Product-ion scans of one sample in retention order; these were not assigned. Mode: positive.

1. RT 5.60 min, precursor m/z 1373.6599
1373.6580 (100) / 440.2506 (12) / 934.4149 (10) / 935.4143 (4) / 441.2535 (3) / 553.3359 (2) / 1145.5054 (1) / 936.4214 (1) / 916.4040 (1) / 229.1547 (1)

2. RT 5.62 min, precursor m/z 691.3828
244.1289 (100) / 691.3785 (67) / 147.0761 (20) / 245.1307 (17) / 229.1548 (16) / 70.0652 (15) / 226.1549 (10) / 233.0953 (9) / 217.1333 (8) / 227.1031 (6) / 185.0921 (5) / 230.1588 (5) / 561.3391 (4) / 261.0898 (4)

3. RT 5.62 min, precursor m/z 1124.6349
1124.6333 (100) / 926.4959 (34) / 583.3243 (31) / 927.4987 (17) / 781.4592 (15) / 344.1813 (12) / 455.2650 (11) / 584.3273 (10) / 342.1811 (10) / 472.2397 (6) / 782.4640 (6) / 928.5015 (5) / 454.2294 (4) / 653.4016 (4)

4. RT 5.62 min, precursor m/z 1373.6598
1373.6570 (100) / 440.2505 (13) / 934.4139 (11) / 935.4161 (5) / 441.2524 (3) / 553.3344 (2) / 1145.5095 (2) / 916.4038 (1) / 229.1534 (1) / 936.4194 (1)

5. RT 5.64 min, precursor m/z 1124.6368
1124.6326 (100) / 926.4958 (37) / 583.3235 (35) / 927.4988 (19) / 781.4587 (16) / 344.1810 (13) / 455.2644 (12) / 584.3270 (11) / 342.1808 (10) / 782.4631 (7) / 472.2397 (6) / 928.5001 (5) / 454.2288 (5) / 653.4018 (4)

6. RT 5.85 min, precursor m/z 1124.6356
1124.6342 (100) / 583.3243 (57) / 926.4983 (51) / 781.4614 (27) / 927.5014 (26) / 584.3272 (18) / 455.2654 (16) / 344.1817 (14) / 342.1812 (12) / 782.4650 (11) / 472.2401 (8) / 653.4028 (8) / 928.5036 (7) / 682.3928 (7)

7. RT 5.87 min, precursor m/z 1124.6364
1124.6334 (100) / 583.3237 (59) / 926.4979 (56) / 781.4609 (30) / 927.5012 (28) / 584.3265 (20) / 455.2643 (16) / 782.4636 (13) / 344.1812 (13) / 342.1809 (12) / 653.4016 (8) / 472.2393 (8) / 682.3919 (8) / 928.5038 (8)

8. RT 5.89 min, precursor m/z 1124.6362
1124.6348 (100) / 583.3234 (46) / 926.4979 (46) / 781.4611 (24) / 927.5004 (23) / 584.3265 (15) / 455.2649 (13) / 782.4641 (10) / 344.1814 (10) / 342.1811 (9) / 472.2397 (7) / 653.4019 (7) / 928.5025 (6) / 682.3919 (6)

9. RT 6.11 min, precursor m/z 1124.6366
1124.6345 (100) / 926.4967 (36) / 583.3243 (31) / 927.4996 (18) / 781.4607 (14) / 344.1819 (12) / 455.2653 (12) / 584.3275 (10) / 342.1817 (9) / 782.4636 (7) / 472.2406 (6) / 928.5017 (5) / 454.2287 (4) / 653.4012 (4)

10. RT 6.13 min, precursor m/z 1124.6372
1124.6355 (100) / 926.4976 (31) / 583.3247 (23) / 927.4992 (17) / 781.4594 (13) / 344.1814 (12) / 342.1812 (10) / 584.3262 (9) / 455.2646 (9) / 244.1294 (8) / 782.4645 (6) / 472.2409 (5) / 928.5008 (5) / 454.2303 (4)

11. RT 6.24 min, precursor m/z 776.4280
245.1131 (100) / 776.4213 (29) / 725.4178 (26) / 230.1133 (17) / 246.1160 (12) / 70.0651 (10) / 583.3236 (10) / 296.1961 (10) / 726.4196 (9) / 331.1610 (9) / 197.1283 (6) / 774.4180 (6) / 395.2649 (6) / 455.2656 (5)

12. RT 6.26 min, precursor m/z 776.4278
245.1126 (100) / 776.4218 (27) / 725.4163 (26) / 230.1127 (15) / 70.0646 (12) / 246.1160 (11) / 583.3228 (11) / 726.4198 (10) / 331.1604 (10) / 296.1962 (9) / 197.1282 (7) / 455.2648 (5) / 342.1811 (5) / 215.1380 (5)

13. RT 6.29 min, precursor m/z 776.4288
245.1128 (100) / 776.4219 (28) / 725.4172 (27) / 230.1134 (17) / 296.1969 (12) / 331.1611 (11) / 726.4193 (11) / 583.3249 (11) / 246.1161 (10) / 70.0649 (10) / 197.1277 (6) / 215.1385 (6) / 455.2651 (6) / 395.2643 (5)

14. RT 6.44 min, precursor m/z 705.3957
229.1549 (100) / 230.1136 (90) / 705.3941 (26) / 70.0653 (23) / 491.2860 (13) / 231.1153 (12) / 230.1574 (10) / 530.2966 (9) / 183.1499 (8) / 235.1465 (8) / 310.2139 (6) / 337.2252 (6) / 213.0876 (6) / 155.0829 (5)

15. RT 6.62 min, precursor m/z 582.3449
244.1290 (100) / 147.0765 (20) / 70.0647 (19) / 245.1314 (14) / 211.1435 (13) / 183.1487 (11) / 155.0814 (9) / 582.3411 (8) / 553.3333 (8) / 310.2127 (7) / 227.1023 (5) / 127.0862 (5) / 302.1501 (4) / 116.0699 (4)

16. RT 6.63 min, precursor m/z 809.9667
360.1916 (100) / 809.9609 (22) / 263.1387 (22) / 361.1945 (21) / 229.1545 (15) / 255.1120 (9) / 215.1388 (9) / 70.0649 (7) / 283.1083 (6) / 383.2301 (5) / 511.2547 (5) / 459.2614 (4) / 264.1419 (4) / 200.1391 (4)

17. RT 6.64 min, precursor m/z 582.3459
244.1292 (100) / 147.0762 (20) / 245.1315 (15) / 70.0648 (15) / 211.1440 (13) / 183.1494 (11) / 155.0815 (9) / 553.3342 (9) / 582.3438 (7) / 310.2129 (7) / 127.0866 (5) / 227.1026 (5) / 440.2504 (4) / 130.0495 (4)

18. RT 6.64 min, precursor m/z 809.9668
360.1916 (100) / 263.1393 (21) / 361.1949 (19) / 809.9598 (19) / 229.1543 (9) / 70.0651 (5) / 383.2305 (5) / 215.1386 (4) / 200.1392 (4) / 264.1424 (4) / 255.1133 (4) / 459.2607 (3)

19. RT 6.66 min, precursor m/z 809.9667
360.1919 (100) / 263.1392 (21) / 361.1955 (20) / 809.9587 (19) / 229.1548 (8) / 383.2296 (4) / 70.0652 (4) / 459.2606 (4) / 215.1389 (4) / 200.1394 (4) / 264.1424 (3)

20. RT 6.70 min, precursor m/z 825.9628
344.1818 (100) / 825.9572 (61) / 725.4178 (44) / 227.1030 (38) / 230.1147 (23) / 296.1978 (19) / 583.3259 (18) / 331.1616 (16) / 345.1855 (15) / 726.4224 (15) / 244.1302 (14) / 70.0651 (12) / 199.1081 (12) / 229.1548 (11)

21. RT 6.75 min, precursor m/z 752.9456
360.1914 (100) / 263.1383 (34) / 361.1949 (19) / 752.9401 (19) / 229.1537 (15) / 70.0648 (13) / 264.1417 (6) / 211.1438 (6) / 244.1280 (5) / 230.1131 (5) / 183.1498 (5) / 72.0800 (5) / 116.0706 (4)

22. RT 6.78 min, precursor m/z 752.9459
360.1908 (100) / 263.1389 (32) / 361.1945 (23) / 752.9379 (22) / 229.1543 (12) / 70.0648 (12) / 244.1290 (6) / 211.1457 (6) / 264.1433 (5) / 230.1140 (5) / 183.1491 (4) / 86.0964 (3)

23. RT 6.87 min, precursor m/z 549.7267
230.1138 (100) / 70.0649 (36) / 261.0075 (26) / 229.1546 (15) / 183.1497 (13) / 155.0816 (11) / 231.1167 (11) / 215.1394 (11) / 337.2242 (9) / 245.1279 (8) / 291.1454 (7) / 217.1336 (7) / 213.0881 (7) / 227.0193 (6)

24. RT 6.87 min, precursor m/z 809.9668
360.1922 (100) / 263.1394 (24) / 361.1953 (22) / 809.9623 (17) / 70.0646 (4) / 264.1418 (4) / 200.1394 (4) / 229.1552 (4) / 459.2597 (3)

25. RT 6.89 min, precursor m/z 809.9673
360.1918 (100) / 263.1389 (24) / 361.1963 (18) / 809.9634 (17) / 229.1543 (6) / 70.0646 (5) / 807.4443 (4) / 264.1412 (4) / 200.1389 (3)

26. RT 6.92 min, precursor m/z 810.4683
360.1921 (100) / 263.1399 (25) / 810.4618 (20) / 361.1952 (20) / 229.1550 (8) / 807.9467 (7) / 244.1283 (6) / 70.0650 (6) / 245.1143 (5) / 200.1397 (5) / 264.1408 (4) / 230.1135 (4) / 211.1419 (3)

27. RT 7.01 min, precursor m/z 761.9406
244.1291 (100) / 229.1547 (67) / 761.9345 (59) / 383.2297 (40) / 70.0649 (31) / 245.1288 (23) / 321.1558 (19) / 169.1335 (13) / 325.1884 (13) / 147.0764 (12) / 213.1597 (11) / 211.1438 (11) / 759.4366 (11) / 310.2122 (10)

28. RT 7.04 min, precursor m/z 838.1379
245.1129 (100) / 838.1314 (56) / 70.0652 (11) / 246.1166 (11) / 583.3231 (10) / 653.3589 (10) / 229.1552 (9) / 827.4278 (7) / 342.1811 (7) / 340.1626 (6) / 244.1291 (6) / 453.2461 (6) / 455.2647 (4) / 584.3285 (4)

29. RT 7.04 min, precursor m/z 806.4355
230.1134 (100) / 806.4298 (34) / 70.0650 (14) / 231.1170 (10) / 213.0871 (7) / 229.1546 (7) / 611.3526 (6) / 183.1494 (6) / 337.2237 (6) / 594.3249 (5) / 211.1438 (5) / 365.2180 (5) / 155.0813 (4) / 244.1306 (3)

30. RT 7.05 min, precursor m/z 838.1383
245.1130 (100) / 838.1304 (46) / 246.1166 (13) / 653.3619 (10) / 70.0650 (10) / 583.3253 (9) / 340.1611 (7) / 229.1543 (7) / 342.1807 (6) / 453.2456 (6) / 226.1187 (6) / 827.4253 (5) / 455.2656 (5) / 244.1295 (4)

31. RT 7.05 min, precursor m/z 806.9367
230.1132 (100) / 806.9316 (32) / 70.0648 (11) / 231.1153 (10) / 611.3561 (6) / 213.0867 (6) / 594.3231 (6) / 337.2239 (6) / 183.1489 (5) / 211.1445 (5) / 229.1548 (5) / 133.0607 (4) / 365.2170 (4) / 155.0811 (4)

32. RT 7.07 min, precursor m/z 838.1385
245.1135 (100) / 838.1340 (45) / 246.1166 (12) / 70.0649 (11) / 653.3625 (10) / 583.3254 (9) / 453.2470 (7) / 340.1619 (6) / 342.1820 (6) / 455.2663 (6) / 229.1542 (5) / 827.4313 (5) / 226.1189 (5) / 654.3668 (4)

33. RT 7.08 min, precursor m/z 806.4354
230.1141 (100) / 806.4313 (34) / 70.0648 (12) / 231.1167 (10) / 337.2244 (8) / 611.3553 (7) / 213.0867 (7) / 211.1446 (6) / 229.1558 (6) / 594.3248 (5) / 183.1499 (5) / 365.2191 (5) / 774.4189 (4) / 155.0810 (4)

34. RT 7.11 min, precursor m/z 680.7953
230.1139 (100) / 261.0074 (25) / 70.0650 (21) / 680.7913 (13) / 231.1166 (12) / 337.2242 (11) / 229.1553 (11) / 365.2202 (7) / 245.1281 (7) / 213.0867 (7) / 217.1345 (6) / 183.1502 (6) / 263.1392 (5) / 199.0240 (3)

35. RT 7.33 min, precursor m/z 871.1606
344.1818 (100) / 871.1561 (97) / 227.1032 (26) / 345.1859 (17) / 583.3251 (17) / 653.3614 (16) / 340.1627 (10) / 70.0646 (10) / 342.1817 (10) / 453.2469 (10) / 842.9826 (10) / 229.1189 (9) / 199.1076 (9) / 455.2657 (8)

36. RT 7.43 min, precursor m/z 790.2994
229.1546 (100) / 790.2949 (44) / 155.0817 (26) / 261.0069 (25) / 70.0648 (14) / 230.1581 (10) / 127.0862 (9) / 350.0630 (9) / 788.3436 (8) / 322.0694 (5) / 227.0189 (5) / 530.2989 (5) / 183.1492 (5) / 284.1398 (5)

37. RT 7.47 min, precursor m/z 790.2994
229.1541 (100) / 790.2941 (31) / 261.0069 (29) / 155.0810 (25) / 230.1572 (11) / 70.0647 (10) / 127.0863 (9) / 227.0193 (8) / 199.0239 (5) / 120.0806 (5) / 302.1500 (5) / 530.2966 (4) / 284.1391 (4) / 262.0100 (3)

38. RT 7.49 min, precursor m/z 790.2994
229.1543 (100) / 790.2957 (32) / 261.0073 (28) / 155.0813 (24) / 70.0648 (13) / 230.1576 (10) / 127.0866 (10) / 227.0199 (7) / 199.0245 (5) / 530.2971 (5) / 120.0803 (4) / 302.1507 (4) / 217.1335 (3) / 284.1381 (3)

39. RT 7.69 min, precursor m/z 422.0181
422.0181 (100) / 324.0316 (25) / 330.0253 (20) / 329.0176 (12) / 328.0093 (11) / 300.0156 (11) / 298.0527 (11) / 341.9895 (9) / 376.0164 (9) / 301.0219 (8) / 325.0366 (6) / 360.9891 (6) / 302.0314 (5) / 70.0648 (5)

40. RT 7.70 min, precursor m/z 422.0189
422.0177 (100) / 324.0324 (18) / 330.0246 (18) / 328.0090 (9) / 329.0167 (9) / 300.0155 (8) / 298.0537 (7) / 376.0152 (7) / 301.0243 (6) / 357.0109 (6) / 341.9890 (6) / 302.0288 (5) / 296.0349 (5) / 343.9879 (4)

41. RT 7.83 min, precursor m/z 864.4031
864.3959 (100) / 244.1287 (92) / 284.0771 (80) / 425.1565 (51) / 397.1608 (45) / 312.0721 (30) / 245.1309 (13) / 426.1582 (12) / 147.0762 (12) / 621.2750 (12) / 169.1333 (12) / 398.1637 (11) / 229.1544 (10) / 522.2084 (10)

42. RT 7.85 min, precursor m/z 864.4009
864.3970 (100) / 244.1289 (87) / 284.0770 (66) / 425.1562 (47) / 397.1613 (39) / 312.0725 (26) / 147.0765 (12) / 621.2750 (11) / 245.1311 (11) / 229.1534 (11) / 426.1582 (11) / 70.0647 (11) / 285.0794 (10) / 169.1332 (10)

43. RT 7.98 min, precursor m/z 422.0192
422.0188 (100) / 324.0329 (26) / 330.0250 (25) / 328.0103 (19) / 329.0173 (15) / 300.0157 (12) / 298.0533 (11) / 376.0152 (10) / 341.9892 (10) / 301.0208 (8) / 325.0349 (7) / 358.0135 (7) / 360.9900 (6) / 296.0385 (6)

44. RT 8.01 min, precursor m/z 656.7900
230.1133 (100) / 70.0649 (20) / 656.7886 (11) / 231.1163 (10) / 229.1547 (9) / 447.1403 (7) / 284.0781 (7) / 475.1371 (6) / 183.1482 (6) / 213.0858 (5) / 116.0715 (5) / 155.0825 (5)

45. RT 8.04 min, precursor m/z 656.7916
230.1130 (100) / 70.0646 (19) / 656.7889 (12) / 231.1166 (11) / 284.0785 (8) / 229.1555 (7) / 213.0870 (6) / 475.1358 (5) / 133.0598 (5) / 183.1493 (5)

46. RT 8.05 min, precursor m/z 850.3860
244.1283 (100) / 270.0613 (22) / 169.1329 (12) / 147.0760 (11) / 245.1318 (10) / 440.2491 (9) / 70.0647 (9) / 850.3810 (6) / 411.1405 (6) / 607.2587 (4) / 298.0569 (4) / 227.1012 (4) / 197.1275 (3)

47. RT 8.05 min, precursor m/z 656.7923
230.1130 (100) / 70.0645 (16) / 231.1159 (13) / 656.7898 (12) / 284.0782 (8) / 229.1543 (7) / 213.0862 (7) / 475.1357 (6) / 447.1390 (6) / 183.1494 (5) / 116.0710 (5)

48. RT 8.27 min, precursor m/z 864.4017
864.3987 (100) / 244.1290 (91) / 397.1631 (74) / 284.0778 (73) / 425.1575 (49) / 312.0728 (17) / 398.1646 (17) / 621.2773 (14) / 285.0814 (11) / 245.1321 (11) / 426.1599 (11) / 147.0763 (10) / 229.1551 (9) / 440.2502 (8)

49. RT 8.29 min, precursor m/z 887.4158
229.1542 (100) / 308.0523 (99) / 887.4140 (75) / 336.0470 (18) / 449.1322 (18) / 309.0547 (17) / 211.1438 (12) / 183.1491 (11) / 230.1582 (10) / 421.1361 (7) / 310.0497 (7) / 70.0647 (6) / 342.2384 (4) / 450.1342 (4)

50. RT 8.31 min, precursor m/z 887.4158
308.0514 (100) / 229.1539 (97) / 887.4118 (73) / 336.0463 (19) / 449.1304 (17) / 309.0547 (13) / 211.1434 (12) / 230.1573 (11) / 183.1484 (9) / 70.0643 (7) / 310.0484 (6) / 421.1358 (5) / 439.2902 (4) / 450.1340 (4)

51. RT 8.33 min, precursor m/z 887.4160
308.0517 (100) / 229.1541 (99) / 887.4112 (68) / 336.0464 (20) / 449.1296 (18) / 309.0538 (15) / 230.1573 (11) / 211.1437 (11) / 183.1489 (11) / 310.0490 (6) / 421.1363 (6) / 70.0646 (5) / 439.2902 (4) / 450.1344 (4)

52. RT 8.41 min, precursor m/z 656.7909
230.1128 (100) / 70.0645 (15) / 656.7875 (10) / 231.1160 (10) / 447.1378 (9) / 475.1331 (7) / 284.0782 (7) / 229.1541 (7) / 213.0878 (5) / 183.1480 (4) / 337.2219 (4)

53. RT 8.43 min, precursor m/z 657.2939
230.1127 (100) / 70.0645 (19) / 657.2867 (11) / 231.1163 (11) / 447.1403 (9) / 475.1350 (8) / 213.0858 (7) / 284.0774 (6) / 229.1545 (6) / 183.1488 (6) / 337.2215 (4)

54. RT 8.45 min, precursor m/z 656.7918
230.1129 (100) / 70.0646 (18) / 656.7873 (11) / 231.1160 (9) / 447.1388 (9) / 229.1550 (7) / 475.1342 (7) / 284.0771 (6) / 655.2730 (6) / 213.0869 (5) / 183.1486 (5) / 133.0595 (4)

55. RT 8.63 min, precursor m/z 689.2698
229.1542 (100) / 334.0568 (17) / 70.0649 (16) / 230.1576 (9) / 228.0150 (6) / 279.1333 (4) / 335.0600 (4) / 195.1128 (4) / 107.0485 (3) / 183.1482 (3) / 261.0061 (3)

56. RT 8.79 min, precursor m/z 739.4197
229.1539 (100) / 270.1442 (83) / 218.1491 (49) / 273.1342 (34) / 70.0646 (26) / 301.1291 (23) / 739.4245 (22) / 268.1286 (20) / 199.1071 (18) / 439.2902 (14) / 183.1490 (14) / 230.1570 (12) / 271.1477 (11) / 216.1338 (11)

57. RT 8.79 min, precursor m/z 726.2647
229.1541 (100) / 323.0519 (28) / 70.0646 (13) / 230.1581 (11) / 726.2603 (6) / 324.0542 (5) / 351.0477 (3)

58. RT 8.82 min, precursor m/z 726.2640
229.1538 (100) / 323.0509 (32) / 230.1574 (12) / 70.0645 (12) / 726.2590 (5) / 324.0539 (5) / 351.0474 (3)

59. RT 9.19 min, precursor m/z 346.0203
346.0203 (100) / 330.9973 (67) / 332.0013 (13) / 315.9745 (7) / 116.0697 (5)

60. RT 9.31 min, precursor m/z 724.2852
229.1540 (100) / 252.0144 (53) / 349.0665 (16) / 70.0643 (11) / 321.0726 (10) / 230.1573 (9) / 253.0175 (6) / 255.1137 (5)

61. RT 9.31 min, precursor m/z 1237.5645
1237.5614 (100) / 583.3233 (27) / 827.4283 (25) / 411.1400 (13) / 828.4321 (13) / 993.4600 (12) / 455.2669 (11) / 584.3264 (7) / 342.1816 (7) / 994.4596 (7) / 284.0775 (5) / 865.3920 (5) / 383.1464 (5)

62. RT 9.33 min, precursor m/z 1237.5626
1237.5626 (100) / 827.4285 (28) / 583.3248 (28) / 993.4540 (13) / 828.4347 (13) / 455.2648 (11) / 284.0778 (10) / 411.1417 (10) / 994.4608 (9) / 584.3286 (8) / 865.3977 (7) / 342.1811 (6) / 508.1926 (5) / 383.1467 (5)

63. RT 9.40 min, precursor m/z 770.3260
263.1385 (100) / 770.3231 (78) / 360.1920 (71) / 284.0772 (48) / 383.1455 (46) / 312.0722 (35) / 70.0643 (14) / 361.1953 (13) / 264.1414 (12) / 384.1489 (8) / 285.0812 (8) / 126.0548 (7) / 313.0740 (6) / 195.1120 (6)

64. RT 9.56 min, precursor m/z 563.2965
563.2938 (100) / 487.2778 (11) / 398.2291 (8) / 344.1829 (8) / 70.0646 (6) / 120.0804 (5)

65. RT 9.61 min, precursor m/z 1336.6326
1336.6324 (100) / 926.4968 (25) / 993.4568 (16) / 583.3240 (16) / 927.5013 (12) / 994.4626 (11) / 411.1401 (9) / 455.2653 (8) / 865.3968 (6) / 284.0775 (4) / 342.1822 (4)

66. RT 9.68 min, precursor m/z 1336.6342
1336.6271 (100) / 926.4956 (26) / 583.3250 (22) / 993.4518 (20) / 927.4970 (13) / 994.4568 (8) / 411.1405 (8) / 455.2655 (7) / 584.3243 (6) / 284.0770 (5) / 342.1800 (4) / 344.1791 (4)

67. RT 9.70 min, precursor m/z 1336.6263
1336.6312 (100) / 926.4970 (24) / 583.3240 (20) / 993.4564 (18) / 927.5007 (11) / 994.4595 (10) / 455.2638 (6) / 865.3954 (5) / 411.1397 (5) / 284.0785 (5)

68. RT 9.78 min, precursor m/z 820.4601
406.2561 (100) / 437.1931 (90) / 438.1962 (24) / 407.2600 (22) / 439.1963 (3)

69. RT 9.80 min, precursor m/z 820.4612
406.2563 (100) / 437.1931 (67) / 407.2601 (24) / 438.1957 (18)

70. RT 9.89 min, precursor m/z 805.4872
422.2216 (100) / 805.4858 (47) / 406.2556 (26) / 423.2252 (24) / 407.2603 (5) / 229.1548 (4)

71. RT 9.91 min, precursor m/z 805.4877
422.2214 (100) / 805.4836 (39) / 423.2265 (25) / 406.2569 (17) / 424.2251 (5) / 229.1531 (3)

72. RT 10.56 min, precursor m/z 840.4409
229.1543 (100) / 374.1616 (45) / 402.1541 (29) / 840.4395 (28) / 439.2904 (25) / 612.2937 (15) / 183.1486 (12) / 230.1578 (11) / 70.0650 (10) / 375.1648 (8) / 403.1592 (7) / 440.2925 (6) / 211.1438 (6) / 289.0723 (5)

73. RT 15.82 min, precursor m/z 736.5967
381.2972 (100) / 382.3010 (18) / 378.2894 (13) / 563.5020 (13) / 557.4412 (8) / 564.5073 (6) / 378.7906 (5) / 557.9428 (5)

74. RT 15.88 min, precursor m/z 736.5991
381.2973 (100) / 382.3004 (19) / 378.2891 (13) / 563.5021 (11) / 557.4413 (9) / 378.7910 (7) / 557.9440 (6) / 564.5050 (4)

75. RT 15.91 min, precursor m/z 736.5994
381.2973 (100) / 382.3009 (18) / 378.2898 (14) / 563.5040 (10) / 557.4429 (9) / 378.7913 (6) / 557.9432 (6) / 564.5060 (4)

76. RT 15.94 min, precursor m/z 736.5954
381.2975 (100) / 382.3012 (18) / 563.5021 (14) / 378.2892 (11) / 557.4420 (7) / 564.5068 (6) / 557.9436 (5) / 378.7906 (5)

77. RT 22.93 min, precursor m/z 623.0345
623.0331 (100) / 540.0061 (76) / 477.9901 (47) / 393.9719 (34) / 558.0146 (31) / 455.9902 (28) / 331.9525 (28)

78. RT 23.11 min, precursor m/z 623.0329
623.0295 (100) / 540.0040 (76) / 475.9915 (40) / 477.9881 (36) / 331.9527 (30) / 393.9705 (30)

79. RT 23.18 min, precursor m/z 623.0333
623.0323 (100) / 540.0056 (98) / 477.9909 (40) / 331.9537 (36) / 455.9892 (34) / 475.9954 (33) / 393.9709 (28)

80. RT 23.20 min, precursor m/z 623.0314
623.0315 (100) / 540.0074 (85) / 477.9895 (55) / 393.9707 (40) / 558.0167 (35) / 475.9937 (28) / 331.9533 (26)

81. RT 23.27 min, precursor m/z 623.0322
623.0326 (100) / 540.0072 (84) / 393.9722 (49) / 477.9903 (38) / 455.9884 (28) / 331.9525 (24)

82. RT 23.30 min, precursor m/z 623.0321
623.0293 (100) / 540.0071 (81) / 477.9875 (40) / 393.9689 (36) / 558.0140 (30) / 413.9749 (28) / 475.9925 (28) / 331.9525 (26)

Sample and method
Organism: Burkholderia
Instrument: impact
Extract: solid-phase extraction
Time: 24 h
Strain: Burkholderia cenocepacia C5424
Medium: LB
Data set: Burkholderia trimethoprim LB
Repository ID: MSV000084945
